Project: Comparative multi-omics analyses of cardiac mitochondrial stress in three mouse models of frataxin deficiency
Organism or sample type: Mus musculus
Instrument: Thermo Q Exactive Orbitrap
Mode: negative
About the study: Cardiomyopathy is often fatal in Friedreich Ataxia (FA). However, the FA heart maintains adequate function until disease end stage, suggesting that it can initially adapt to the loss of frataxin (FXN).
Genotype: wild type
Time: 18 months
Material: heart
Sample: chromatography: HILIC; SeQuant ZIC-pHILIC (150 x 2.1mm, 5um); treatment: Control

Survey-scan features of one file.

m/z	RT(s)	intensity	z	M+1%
299.025	686	6.5e4	-	-
453.073	686	4.9e4	-	-
280.103	686	4.8e4	-	-
359.121	686	3.1e4	-	-
139.999	686	2.8e4	-	-
161.036	686	2.8e4	-	-
493.128	686	2.3e4	-	-
252.055	687	2.4e5	-	-
267.066	687	1.8e5	-	-
281.027	687	6.7e4	-	-
295.093	687	4.0e4	-	-
697.103	687	3.6e4	-	-
163.040	687	2.7e4	-	-
174.041	687	2.6e4	-	-
475.112	688	2.3e5	-	-
101.061	688	4.5e4	-	-
306.214	688	3.8e4	-	-
388.099	688	3.7e4	-	-
137.940	688	2.8e4	-	-
497.094	689	2.2e5	-	-
146.057	689	1.8e5	-	-
124.004	689	1.4e5	-	-
146.065	689	1.4e5	-	-
183.971	689	1.1e5	-	-
306.041	689	8.9e4	-	-
247.093	689	8.5e4	-	-
127.004	689	7.2e4	-	-
128.030	689	6.2e4	-	-
172.061	689	5.3e4	-	-
519.075	689	4.8e4	-	-
193.035	689	4.1e4	-	-
152.046	689	4.0e4	-	-
211.001	689	3.8e4	-	-
137.010	689	3.8e4	-	-
537.072	689	3.7e4	-	-
166.014	689	3.6e4	-	-
228.049	691	2.9e5	-	-
304.079	691	1.9e5	-	-
515.090	691	1.5e5	-	-
493.109	691	1.5e5	-	-
87.045	691	1.1e5	-	-
156.005	691	7.9e4	-	-
201.981	691	7.7e4	-	-
353.037	691	7.4e4	-	-
486.092	691	7.2e4	-	-
233.155	691	7.0e4	-	-
343.126	691	6.2e4	-	-
326.073	691	5.2e4	-	-
316.114	691	4.4e4	-	-
122.025	692	2.1e5	-	-
357.134	692	1.9e5	-	-
317.057	692	1.6e5	-	-
359.044	692	9.9e4	-	-
343.091	692	7.4e4	-	-
179.035	692	5.9e4	-	-
464.110	692	5.5e4	-	-
228.036	692	5.5e4	-	-
100.040	692	5.3e4	-	-
136.033	692	4.1e4	-	-
182.046	692	3.6e4	-	-
115.040	693	3.0e5	-	-
308.098	693	2.7e5	-	-
331.055	693	2.3e5	-	-
245.971	693	1.7e5	-	-
484.116	693	1.1e5	-	-
206.012	693	9.3e4	-	-
413.080	693	8.4e4	-	-
329.112	693	8.1e4	-	-
145.618	693	6.8e4	-	-
397.988	693	6.6e4	-	-
335.055	693	5.7e4	-	-
327.997	693	5.6e4	-	-
139.051	693	5.3e4	-	-
139.004	693	5.2e4	-	-
146.475	693	5.2e4	-	-
138.031	693	4.6e4	-	-
170.082	693	4.3e4	-	-
526.169	693	4.3e4	-	-
276.072	693	4.0e4	-	-
117.075	693	3.6e4	-	-
126.905	693	3.5e4	-	-
416.141	694	2.8e5	-	-
293.042	694	2.0e5	-	-
92.975	694	2.0e5	-	-
166.018	694	1.8e5	-	-
271.060	694	1.1e5	-	-
152.002	694	1.0e5	-	-
455.095	694	8.0e4	-	-
506.098	694	7.3e4	-	-
204.004	694	6.1e4	-	-
503.112	694	5.5e4	-	-
232.082	694	5.4e4	-	-
250.019	694	5.1e4	-	-
168.005	694	5.1e4	-	-
100.961	694	5.1e4	-	-
337.051	694	4.5e4	-	-
134.025	694	4.0e4	-	-
218.010	694	4.0e4	-	-
315.024	694	3.3e4	-	-
320.011	695	1.9e5	-	-
